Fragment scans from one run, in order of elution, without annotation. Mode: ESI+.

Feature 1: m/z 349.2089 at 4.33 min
70.065 262
84.042 147
86.096 276
101.069 103
155.116 76
156.075 157
180.072 111
181.056 787
182.059 112
183.111 132
197.099 219
198.084 852
199.084 98
200.135 95
209.053 121
215.109 193
225.093 594
226.078 655
227.079 85
229.149 274
243.104 999
244.104 78
293.158 109
294.140 143
310.182 79
311.163 191
328.191 67
338.177 116

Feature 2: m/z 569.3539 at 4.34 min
70.065 32
86.095 44
155.114 57
169.130 41
183.109 72
197.124 31
200.135 999
201.138 110
217.129 31
228.129 603
229.149 840
230.152 123
282.175 31
341.211 163
342.229 111
376.215 50
473.266 139

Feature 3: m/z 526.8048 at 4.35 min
70.065 103
86.095 102
112.085 39
155.077 106
169.129 79
171.111 55
183.144 42
197.126 35
226.150 32
229.150 999
230.154 138
240.153 54
254.147 46
313.686 90
325.202 38
327.686 35
336.198 57
342.196 75
353.221 46
393.215 64
398.736 38
410.241 90
413.221 34
441.757 100
442.255 68
523.319 52
524.321 41

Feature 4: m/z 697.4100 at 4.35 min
86.093 48
198.084 61
200.135 55
225.093 121
226.076 130
228.129 98
229.150 514
230.151 93
243.103 827
244.104 94
306.139 58
311.166 228
328.192 119
338.175 164
339.160 209
340.160 54
342.231 98
356.185 999
357.188 165
424.246 44
441.274 52
451.255 71
452.244 55
469.267 334
470.268 91
607.299 185
608.307 87
697.410 81

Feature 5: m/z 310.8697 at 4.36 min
92.048 150
108.042 302
125.056 31
127.047 37
141.050 36
154.058 93
155.065 83
156.008 426
156.073 999
157.076 52
173.055 71
218.018 88
230.075 57
245.098 142

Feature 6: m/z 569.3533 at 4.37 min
86.095 51
141.099 34
155.115 70
183.109 83
200.135 999
201.138 106
228.129 510
229.149 755
230.152 103
282.175 35
341.211 125
342.229 83
473.266 37

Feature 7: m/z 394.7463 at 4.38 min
70.065 164
72.081 31
86.095 55
110.069 616
111.072 42
118.084 41
120.077 40
138.062 54
178.130 259
179.132 33
183.145 198
206.125 74
211.139 183
223.150 999
224.155 143
251.145 878
252.148 148
308.191 35
330.184 68
348.192 53

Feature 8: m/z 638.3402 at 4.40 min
70.065 35
136.072 242
185.160 205
213.155 202
233.123 52
261.117 56
263.133 999
264.136 172
426.193 219
427.195 60

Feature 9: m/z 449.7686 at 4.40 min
70.065 453
86.094 146
120.078 249
127.085 134
132.098 181
155.077 205
183.145 468
192.130 186
211.141 122
217.129 239
239.143 715
240.152 393
242.119 213
245.112 154
256.169 337
265.161 999
274.149 123
283.179 135
285.197 154
296.164 239
313.190 571
313.684 394
314.189 285
327.684 176
339.165 128
409.259 181
410.242 241
413.222 126

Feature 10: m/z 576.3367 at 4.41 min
70.064 54
72.080 48
86.095 121
127.083 43
155.078 107
169.130 35
183.145 35
185.161 587
186.164 67
213.155 199
229.149 999
230.152 125
254.145 34
270.175 53
336.196 39
342.195 53
376.209 37
393.215 55
404.717 39
410.241 85
441.753 67
442.256 35
467.262 34
470.263 55
526.804 32

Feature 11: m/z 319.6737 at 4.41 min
70.064 104
72.081 33
86.095 196
87.097 36
103.053 78
107.048 33
119.047 65
120.078 789
121.080 86
136.072 999
137.076 81
166.082 49
183.146 37
185.161 625
186.164 138
213.155 206
214.155 31
233.124 33
235.137 43
263.132 64

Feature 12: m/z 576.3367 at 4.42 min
70.064 106
72.080 77
86.095 142
127.083 66
155.078 155
169.130 50
183.145 46
185.160 619
186.164 76
213.154 197
217.129 32
226.151 35
229.149 999
230.152 122
254.145 43
270.173 50
313.686 43
336.195 57
342.193 58
376.210 42
393.216 71
404.718 33
410.241 105
413.219 39
441.753 52
450.237 37
467.263 40
470.263 40

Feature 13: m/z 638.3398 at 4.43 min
70.064 39
136.072 261
185.160 213
213.155 213
233.122 46
261.117 52
263.132 999
264.136 161
426.192 228
427.196 65

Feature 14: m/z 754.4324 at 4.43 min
169.130 69
197.124 194
263.133 183
296.190 339
297.193 56
360.183 999
361.186 224
362.190 31
367.262 55
393.240 33
395.256 157
396.258 38
459.249 44
492.307 55
754.432 182

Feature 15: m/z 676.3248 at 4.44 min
70.065 63
104.051 85
120.078 98
129.098 53
166.082 120
169.129 48
181.092 81
197.123 41
201.102 63
209.087 83
217.129 143
226.149 219
227.153 32
229.095 77
245.123 82
263.133 999
264.135 169
326.164 85
373.216 33
374.161 43
376.160 169
377.163 37
389.209 88
392.171 32
489.223 49
588.290 38
633.324 46
676.324 88

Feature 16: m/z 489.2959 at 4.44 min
70.065 129
86.095 98
120.078 459
121.081 61
169.130 46
183.145 999
184.148 118
197.124 42
211.139 439
212.142 74
217.128 551
218.132 86
245.122 459
245.181 191
246.126 96
246.184 37
263.132 83
296.188 41
342.230 429
343.233 101
358.204 88
360.183 37
489.295 183

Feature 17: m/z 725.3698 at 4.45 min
136.072 90
173.124 179
201.119 572
202.122 64
233.123 38
235.138 38
255.164 41
261.117 41
263.133 999
264.135 169
300.185 545
301.188 95
426.192 243
427.196 70
435.250 43
463.244 98

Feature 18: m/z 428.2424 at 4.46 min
70.065 245
72.081 61
120.079 98
169.130 371
171.109 309
171.146 74
181.093 84
197.123 492
198.126 70
199.103 523
199.135 66
200.106 45
236.133 45
263.133 562
264.135 78
270.176 52
279.163 81
280.159 189
296.190 413
297.192 68
298.169 999
299.172 180
360.184 151
369.240 182
379.225 69
395.256 120
397.235 654
398.238 125

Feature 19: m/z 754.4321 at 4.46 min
169.130 70
197.124 195
263.133 194
264.136 32
296.190 360
297.192 59
360.183 999
361.186 222
367.261 50
393.241 35
395.256 149
396.259 36
459.249 43
492.307 54
754.431 180

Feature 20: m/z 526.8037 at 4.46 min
70.064 342
127.082 229
132.098 149
155.078 512
183.145 632
211.141 217
240.150 197
245.180 169
254.145 125
313.683 154
317.190 138
331.187 176
342.193 677
342.230 332
342.698 328
356.192 227
390.721 541
391.221 337
391.723 133
393.217 134
404.717 999
405.219 440
405.723 129
410.240 281
411.248 119
439.265 122
447.259 159
467.259 275

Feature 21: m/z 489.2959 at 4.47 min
70.064 182
86.095 118
120.078 446
121.081 52
126.052 41
169.132 39
183.145 999
184.147 127
197.124 33
211.139 422
212.145 41
217.128 464
218.132 84
229.148 51
245.123 481
245.180 224
246.126 90
246.185 33
263.132 44
342.231 380
343.234 81
358.206 105
360.184 53
489.297 155

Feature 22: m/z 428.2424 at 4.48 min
70.065 350
72.080 85
120.079 77
153.096 92
155.077 72
169.129 470
171.108 525
197.124 664
198.129 147
199.102 843
199.139 88
200.109 147
236.132 90
263.132 692
264.136 76
270.173 72
279.166 79
280.162 194
296.190 430
298.170 999
299.172 138
308.189 67
360.185 120
369.241 203
379.223 73
395.258 159
397.235 784
398.240 181

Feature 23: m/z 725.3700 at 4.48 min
136.072 90
173.125 144
201.118 642
202.122 66
233.122 32
235.137 36
255.164 36
261.117 47
263.132 999
264.136 146
300.184 664
301.188 81
426.192 232
427.192 67
435.250 30
463.243 115

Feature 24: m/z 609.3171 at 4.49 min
70.064 58
120.077 33
133.057 66
136.072 140
183.145 60
185.160 131
213.081 140
213.155 113
217.129 89
230.108 999
231.111 123
245.121 73
261.116 50
328.156 40
341.209 46
346.168 88
376.213 36
385.178 31
403.188 107
500.238 34
585.325 84

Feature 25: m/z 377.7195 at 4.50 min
70.065 191
86.094 53
169.129 661
170.132 107
171.147 82
184.134 53
197.123 999
198.126 209
263.136 179
294.170 53
296.190 630
297.191 86
360.184 53

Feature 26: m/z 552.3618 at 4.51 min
70.064 56
86.095 43
183.145 348
184.148 39
211.139 507
212.142 63
229.149 999
230.152 125
306.210 39
324.220 119
342.229 56
439.281 44
552.362 159

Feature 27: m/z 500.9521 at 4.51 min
70.064 136
84.043 182
86.094 121
110.068 132
129.098 133
130.046 900
147.073 999
183.144 426
184.148 90
187.104 840
188.104 89
211.139 216
215.095 284
223.152 117
240.128 148
246.139 99
251.143 174
344.138 118
347.688 125
361.687 182
362.188 88
364.226 87
404.232 102
410.213 97
418.227 172
466.752 113
467.756 83
480.275 96

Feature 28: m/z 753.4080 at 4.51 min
147.073 45
169.129 242
197.123 293
212.097 50
229.149 205
230.108 123
240.093 72
258.102 133
263.132 172
296.190 285
297.191 47
310.206 54
338.126 52
360.183 999
361.187 196
367.261 47
395.256 171
409.199 53
437.193 50
459.248 50
492.306 63
624.857 134
625.359 118
744.400 88
744.904 83
745.408 49
751.427 47
753.408 117

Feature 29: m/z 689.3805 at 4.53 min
70.065 98
72.080 63
86.095 71
155.078 58
169.129 244
181.093 154
185.160 60
197.123 154
199.102 249
209.087 295
213.118 280
227.097 180
229.149 999
230.152 124
280.159 295
281.162 47
308.153 118
326.162 153
393.238 165
410.242 61
421.233 93
439.246 102
467.261 49
478.255 73
496.263 53
683.384 56
686.383 60
689.381 263

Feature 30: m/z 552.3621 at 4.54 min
70.064 52
86.095 44
183.145 349
184.147 43
211.139 519
212.142 77
229.149 999
230.152 148
306.210 40
324.220 106
342.231 56
439.282 48
552.362 152

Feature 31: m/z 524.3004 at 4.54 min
86.094 110
116.068 90
119.046 40
120.078 36
129.062 43
136.072 999
137.075 84
147.073 33
175.113 40
214.151 40
215.135 41
217.128 34
229.150 33
240.094 67
243.128 38
249.153 310
250.155 50
253.160 84
258.102 108
271.169 73
277.148 71
288.195 108
353.173 35
371.182 90
384.252 33
401.277 100
514.358 64
516.316 38

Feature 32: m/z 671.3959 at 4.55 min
195.107 34
199.140 33
217.128 49
245.122 87
279.163 49
342.173 32
360.184 51
376.214 195
377.218 43
473.264 999
474.267 310
475.270 46

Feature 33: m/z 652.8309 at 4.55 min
70.064 32
133.055 38
136.071 74
155.077 39
173.125 210
183.145 60
201.119 336
202.120 41
213.083 120
217.126 58
229.149 60
230.107 999
231.110 153
245.125 67
256.126 31
263.133 33
300.184 274
301.186 44
328.157 44
341.207 50
346.169 71
369.204 36
385.178 35
403.187 88
585.323 96
586.319 34
613.321 110
614.322 33

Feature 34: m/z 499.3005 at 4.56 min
70.065 431
72.079 123
86.095 740
118.083 234
155.078 218
183.145 617
185.096 136
192.128 158
211.139 186
217.128 132
229.147 133
231.164 646
239.144 868
240.150 421
256.171 363
265.160 999
274.150 161
279.156 148
285.198 118
296.165 336
313.191 448
313.684 522
314.186 329
327.681 780
328.184 442
409.257 142
410.237 165
413.221 198

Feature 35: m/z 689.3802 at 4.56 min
70.065 98
86.093 60
116.068 83
169.130 286
181.093 122
197.125 167
199.102 269
209.087 206
213.118 894
214.122 97
227.098 186
229.149 999
230.152 79
279.126 171
280.158 236
308.150 144
312.185 66
326.165 88
393.238 218
410.241 74
421.235 101
439.241 80
440.240 67
473.246 68
478.256 82
541.284 90
683.377 59
689.380 190

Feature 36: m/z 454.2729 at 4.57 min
70.065 159
86.094 167
101.068 84
115.084 63
154.154 74
183.145 157
198.117 108
200.133 49
211.139 121
226.080 66
226.113 525
227.116 69
229.149 999
230.151 122
243.102 146
261.152 45
295.132 45
312.160 122
321.184 88
323.128 57
339.193 172
340.152 755
341.156 130
356.184 44
408.214 123
425.242 266
426.241 66
436.207 87

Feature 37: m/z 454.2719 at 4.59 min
70.064 254
86.094 232
101.068 114
115.083 94
154.154 82
183.143 187
198.083 75
198.119 163
200.133 62
211.139 190
226.077 99
226.112 662
227.115 77
229.148 999
230.152 143
243.102 201
251.207 61
295.133 75
312.156 134
321.183 113
323.126 61
339.194 176
340.152 875
341.155 153
408.214 152
425.239 270
426.241 55
436.208 88

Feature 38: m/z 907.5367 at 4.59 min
211.138 29
226.112 51
229.148 67
339.194 50
340.153 118
341.208 35
342.228 32
356.183 40
425.239 72
436.207 45
453.233 397
454.236 101
469.263 26
521.295 36
538.321 208
539.322 57
549.290 67
566.315 588
567.317 175
568.322 36
651.402 123
652.404 45
662.370 77
663.373 30
679.396 657
680.398 247
681.401 55
907.537 999

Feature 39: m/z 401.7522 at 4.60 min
70.064 133
86.095 51
110.068 267
138.062 49
166.056 377
167.059 39
178.128 127
183.144 87
211.139 60
223.149 364
229.148 379
230.153 41
233.134 122
234.118 250
235.120 39
251.143 999
252.146 116
261.128 157
262.128 37
279.137 124
346.215 46
364.224 394
365.228 112
376.188 278
377.192 51

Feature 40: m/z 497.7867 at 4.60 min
70.065 117
86.094 142
115.083 75
173.124 554
174.125 50
183.144 54
198.119 141
200.134 61
201.119 64
226.112 672
227.116 81
228.129 54
229.148 999
230.151 170
243.102 125
295.132 44
312.158 96
323.127 65
340.153 919
341.155 200
356.184 46
357.181 39
408.214 81
425.240 201
426.240 70
436.208 39
453.234 369
454.236 102

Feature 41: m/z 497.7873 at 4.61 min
70.064 136
86.094 170
115.083 93
173.124 532
174.127 63
183.144 41
198.118 165
200.134 65
201.118 55
226.112 692
227.116 101
228.127 42
229.148 999
230.152 139
243.102 120
295.135 42
312.159 98
323.127 65
339.159 35
340.152 983
341.156 194
356.183 42
408.214 76
425.238 194
426.240 63
436.208 41
453.233 342
454.235 91

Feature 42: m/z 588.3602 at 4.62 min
70.064 68
86.095 137
120.077 215
183.144 485
184.148 54
199.175 83
211.139 500
212.141 71
217.128 608
218.131 91
227.169 101
231.164 202
245.122 999
246.124 155
324.219 274
325.222 55
330.210 36
340.193 44
358.203 508
359.206 113
441.296 262
442.299 70
443.291 138
444.294 37
471.284 281
472.286 84
588.360 485

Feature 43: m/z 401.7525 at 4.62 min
70.064 147
86.095 82
110.068 433
138.060 45
166.056 331
178.130 132
183.143 83
211.139 57
223.149 359
224.153 48
229.148 361
230.154 51
233.132 87
234.116 263
251.143 999
252.146 168
261.126 138
279.135 137
346.219 32
364.223 397
365.229 143
376.187 337
377.188 53

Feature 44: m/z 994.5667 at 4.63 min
226.112 185
229.148 114
340.152 409
425.240 143
453.234 627
454.236 152
522.253 116
540.263 180
549.291 86
566.314 652
567.317 180
625.349 89
635.335 341
636.326 202
653.345 682
654.348 251
698.369 272
699.370 110
738.432 133
748.416 394
749.407 313
750.407 106
766.425 999
767.428 415
768.431 107
794.456 399
795.458 182
994.567 869

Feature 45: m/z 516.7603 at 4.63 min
86.095 102
173.125 313
226.114 86
229.148 124
245.110 140
267.101 113
276.114 73
290.109 203
330.654 77
332.154 192
340.154 77
345.658 229
346.155 113
360.163 102
388.693 151
389.195 72
398.159 75
411.696 161
412.197 92
416.706 181
417.206 87
445.216 77
451.218 73
451.707 100
460.221 510
460.722 317
468.741 85
516.760 999

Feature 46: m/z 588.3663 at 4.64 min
70.065 93
86.096 160
120.079 251
183.146 563
184.149 64
199.177 104
211.140 537
212.144 65
217.130 658
218.133 100
227.171 97
231.166 199
245.124 999
246.127 167
324.223 271
325.227 51
330.210 30
340.197 48
344.249 36
358.207 468
359.210 116
441.300 234
442.302 65
443.296 124
444.299 39
471.289 255
472.292 81
588.366 425

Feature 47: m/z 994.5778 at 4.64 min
226.114 174
229.151 129
340.156 450
425.244 147
453.238 625
454.241 149
522.258 119
538.326 99
540.270 170
566.320 674
567.323 220
625.357 101
635.340 311
636.333 231
653.351 725
654.354 275
698.376 392
699.381 160
738.439 119
748.423 365
749.416 344
750.417 114
766.433 999
767.436 409
768.438 97
794.463 411
795.469 191
994.576 851

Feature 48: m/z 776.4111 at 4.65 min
101.069 63
169.132 81
197.125 161
209.091 52
230.110 248
245.110 999
246.112 140
296.192 183
331.156 141
342.176 93
355.159 91
358.206 50
367.266 45
395.256 113
397.238 83
455.256 122
456.263 58
472.282 47
486.269 48
496.306 66
555.320 82
583.315 430
584.319 140
626.340 126
707.397 102
708.403 55
725.405 195
726.409 100

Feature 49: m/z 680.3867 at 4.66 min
86.096 112
226.080 51
228.134 78
229.152 999
230.154 117
294.141 69
311.167 320
312.170 69
339.162 371
340.165 47
341.213 85
342.232 64
424.249 57
452.243 91
473.269 34
658.818 78
659.320 50

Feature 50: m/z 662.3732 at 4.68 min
70.067 90
86.098 59
120.079 135
197.129 118
199.108 73
230.115 74
242.151 60
245.113 999
246.118 92
296.197 140
297.189 102
298.182 192
342.179 163
343.186 64
369.248 99
397.244 255
398.254 71
427.275 58
455.268 183
468.318 71
472.297 70
496.309 192
497.314 75
583.327 238
584.323 118
593.371 74
622.030 265
624.376 63

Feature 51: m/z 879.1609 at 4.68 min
119.079 125
129.102 92
169.133 178
197.130 260
213.087 98
226.155 148
230.114 999
231.114 98
234.107 102
242.152 103
296.197 399
297.200 105
298.179 111
331.161 402
340.182 124
342.182 103
369.256 124
377.205 140
395.268 144
397.248 127
455.263 121
496.313 103
583.325 182
626.351 166
701.418 163
707.412 164
725.416 299
879.150 110

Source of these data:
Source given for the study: food fermentation metagenome
Mass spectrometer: maXis
Preparation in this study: Standard ethanol extraction; C18 reversed-phase UHPLC on a Bruker maXis Impact, positive polarity LC-MS/MS.
This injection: extract: ethanol; food category: Cheese_goat_soft_bloomy; method: C18 RP-UHPLC, positive, maXis Impact; material: bloomy cheese
Study: GFOP - Food - Plate7 cheese
